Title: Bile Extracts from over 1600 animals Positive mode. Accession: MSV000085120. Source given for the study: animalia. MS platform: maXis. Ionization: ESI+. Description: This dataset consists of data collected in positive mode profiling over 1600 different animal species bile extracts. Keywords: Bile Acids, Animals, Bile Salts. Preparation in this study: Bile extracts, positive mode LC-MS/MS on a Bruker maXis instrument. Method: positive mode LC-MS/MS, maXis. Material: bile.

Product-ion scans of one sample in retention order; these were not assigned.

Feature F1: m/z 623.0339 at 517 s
mz = { 216.9219,226.9499,331.9473,393.9734,413.9821,455.9743,477.9954,540.0038,558.0170,623.0275 };
intensity = { 0.376,0.237,0.220,0.326,0.294,0.229,0.517,0.819,0.527,1.000 };

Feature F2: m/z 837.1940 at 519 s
mz = { 146.9827,184.0745,226.9520,239.0938,362.9204,430.9170,652.6060,776.5947,777.6063,837.1909 };
intensity = { 0.193,0.432,1.000,0.162,0.310,0.177,0.462,0.302,0.215,0.768 };

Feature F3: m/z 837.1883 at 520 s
mz = { 146.9822,158.9634,184.0750,226.9515,362.9264,430.9111,652.6021,653.5947,776.5938,837.1993 };
intensity = { 0.158,0.222,0.261,1.000,0.249,0.222,0.515,0.134,0.332,0.850 };

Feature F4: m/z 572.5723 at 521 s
mz = { 184.8951,199.1858,200.9538,292.1598,303.8370,439.2996,487.5074,570.4974,570.5740,572.5705 };
intensity = { 0.054,0.061,0.130,0.035,0.035,0.035,0.044,0.107,0.099,1.000 };

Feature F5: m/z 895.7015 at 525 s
mz = { 226.9533,449.2516,449.3581,450.3624,451.3657,469.3268,470.3324 };
intensity = { 0.048,0.032,1.000,0.304,0.043,0.472,0.168 };

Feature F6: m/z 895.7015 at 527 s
mz = { 449.3578,450.3616,451.3701,469.3287,470.3300 };
intensity = { 1.000,0.274,0.037,0.537,0.133 };

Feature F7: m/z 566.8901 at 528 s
mz = { 158.9624,184.8998,226.9535,227.9594,312.3115,362.8486,362.9227,431.3288,564.4482,564.5522 };
intensity = { 0.425,0.081,1.000,0.058,0.061,0.050,0.053,0.059,0.068,0.095 };

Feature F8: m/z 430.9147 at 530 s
mz = { 95.0924,101.0597,158.9662,165.0966,167.9911,210.1745,226.9120,226.9576,429.2859,429.3203 };
intensity = { 0.063,0.053,1.000,0.088,0.172,0.051,0.054,0.177,0.052,0.102 };

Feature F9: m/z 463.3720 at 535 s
mz = { 100.0770,135.0035,137.1275,158.9610,167.9934,190.9080,226.9554,309.2090,463.3719 };
intensity = { 0.057,0.060,0.054,0.114,0.089,0.052,0.070,0.054,1.000 };

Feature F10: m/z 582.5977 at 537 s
mz = { 184.8807,242.9551,244.9663,322.3135,358.3095,500.5137,501.5168,579.5601,580.5715,582.5942 };
intensity = { 0.055,0.043,0.048,0.039,0.079,0.427,0.162,0.035,0.034,1.000 };

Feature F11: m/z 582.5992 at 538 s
mz = { 184.8943,243.9433,244.8478,500.3974,500.5182,501.4917,501.5301,580.4017,580.5907,582.5929 };
intensity = { 0.032,0.042,0.035,0.036,0.454,0.078,0.128,0.033,0.050,1.000 };

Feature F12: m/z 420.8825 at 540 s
mz = { 158.9603,167.9933,168.9967,169.9889,216.9207,217.9220,226.9453,321.1305,371.3737,419.3441 };
intensity = { 0.132,1.000,0.197,0.173,0.456,0.079,0.164,0.104,0.080,0.097 };

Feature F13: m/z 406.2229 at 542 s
mz = { 135.0081,166.9825,167.9942,168.9951,184.0794,213.0137,253.1644,264.2550,404.3541,406.2254 };
intensity = { 0.060,0.042,1.000,0.072,0.065,0.039,0.039,0.042,0.522,0.423 };

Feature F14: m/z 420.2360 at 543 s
mz = { 166.9843,167.9951,168.9949,169.9908,420.2350 };
intensity = { 0.050,1.000,0.102,0.094,0.493 };

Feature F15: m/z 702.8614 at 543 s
mz = { 158.9635,200.9545,216.9234,226.8935,226.9509,227.9515,294.8655,362.9308,430.9175,700.6445 };
intensity = { 0.309,0.078,0.047,0.062,1.000,0.056,0.058,0.061,0.042,0.043 };

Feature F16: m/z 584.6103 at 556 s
mz = { 158.9687,176.0638,226.9494,243.9297,414.3852,500.5237,501.5256,582.4758,582.6035,584.6094 };
intensity = { 0.020,0.022,0.031,0.022,0.021,0.050,0.033,0.046,0.073,1.000 };

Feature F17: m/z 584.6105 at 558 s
mz = { 158.9645,176.0659,200.9523,244.9754,500.5096,542.3358,543.3445,582.4439,582.5829,584.6121 };
intensity = { 0.022,0.020,0.019,0.023,0.022,0.027,0.019,0.027,0.065,1.000 };

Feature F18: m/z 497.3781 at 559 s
mz = { 158.9661,159.9711,226.9569,455.3315,457.3301,459.3690,495.2830,495.3460,495.5652,497.3746 };
intensity = { 1.000,0.071,0.573,0.069,0.075,0.120,0.071,0.255,0.071,0.310 };

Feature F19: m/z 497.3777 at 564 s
mz = { 158.9155,158.9648,159.9736,226.9524,451.3971,457.3362,459.3554,494.5447,495.3659,497.3792 };
intensity = { 0.070,1.000,0.059,0.571,0.059,0.153,0.052,0.047,0.248,0.373 };

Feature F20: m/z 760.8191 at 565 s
mz = { 158.9641,184.0837,200.9508,216.9231,217.9200,218.9253,226.9518,352.8996,362.9297,420.8710 };
intensity = { 0.219,0.078,0.305,0.418,0.083,0.154,1.000,0.143,0.097,0.158 };

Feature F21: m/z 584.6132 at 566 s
mz = { 158.9660,226.9533,333.1670,420.3160,500.5182,528.5350,529.3549,582.4514,582.5945,584.6105 };
intensity = { 0.029,0.031,0.032,0.027,0.051,0.029,0.026,0.035,0.097,1.000 };

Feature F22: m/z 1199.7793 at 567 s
mz = { 226.9554,252.8819,420.8694,460.8428,585.8911,624.8405,1184.3510,1197.7053,1197.7709,1199.7767 };
intensity = { 0.018,0.008,0.013,0.009,0.010,0.014,0.009,0.019,0.034,1.000 };

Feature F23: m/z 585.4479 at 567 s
mz = { 244.9743,500.5096,543.3640,545.3578,582.5886,582.6142,583.3217,583.5110,583.5918,585.4468 };
intensity = { 0.031,0.027,0.029,0.037,0.041,0.044,0.028,0.032,0.052,1.000 };

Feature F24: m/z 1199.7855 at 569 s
mz = { 158.9676,226.9512,294.9366,362.9218,472.9084,516.9015,760.8589,864.7731,1197.7600,1199.7780 };
intensity = { 0.026,0.089,0.024,0.024,0.020,0.020,0.023,0.023,0.023,1.000 };

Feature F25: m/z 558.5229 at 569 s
mz = { 158.9630,216.8999,216.9262,218.9162,226.9523,519.3669,556.4631,556.5063,556.5837,558.5165 };
intensity = { 0.238,0.084,0.291,0.100,0.398,0.119,0.087,0.093,0.493,1.000 };

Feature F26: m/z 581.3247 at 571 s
mz = { 131.0766,158.9637,162.0417,226.9527,372.2708,373.2814,374.2572,414.3361,415.3431,500.5163 };
intensity = { 0.061,0.088,0.066,0.105,1.000,0.276,0.096,0.171,0.079,0.078 };

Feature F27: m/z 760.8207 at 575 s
mz = { 158.9634,200.9464,216.9238,218.9185,226.9511,352.8997,362.9235,420.8732,477.2827,691.5309 };
intensity = { 0.174,0.149,0.411,0.096,1.000,0.058,0.071,0.062,0.066,0.066 };

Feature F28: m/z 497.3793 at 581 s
mz = { 158.9653,184.8920,226.9104,226.9514,402.2574,457.3311,459.3737,495.3662,497.3792 };
intensity = { 1.000,0.040,0.129,0.806,0.041,0.079,0.095,0.157,0.324 };

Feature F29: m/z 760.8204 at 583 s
mz = { 158.9661,200.9510,216.9226,218.9177,226.9522,294.9378,299.1875,352.8868,362.9160,420.8868 };
intensity = { 0.150,0.175,0.441,0.114,1.000,0.066,0.082,0.137,0.113,0.146 };

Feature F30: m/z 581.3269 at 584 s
mz = { 158.9656,204.1038,218.1248,226.9524,372.2713,373.2738,374.2663,414.3433,537.4011,578.4699 };
intensity = { 0.066,0.137,0.072,0.079,1.000,0.340,0.093,0.169,0.064,0.077 };
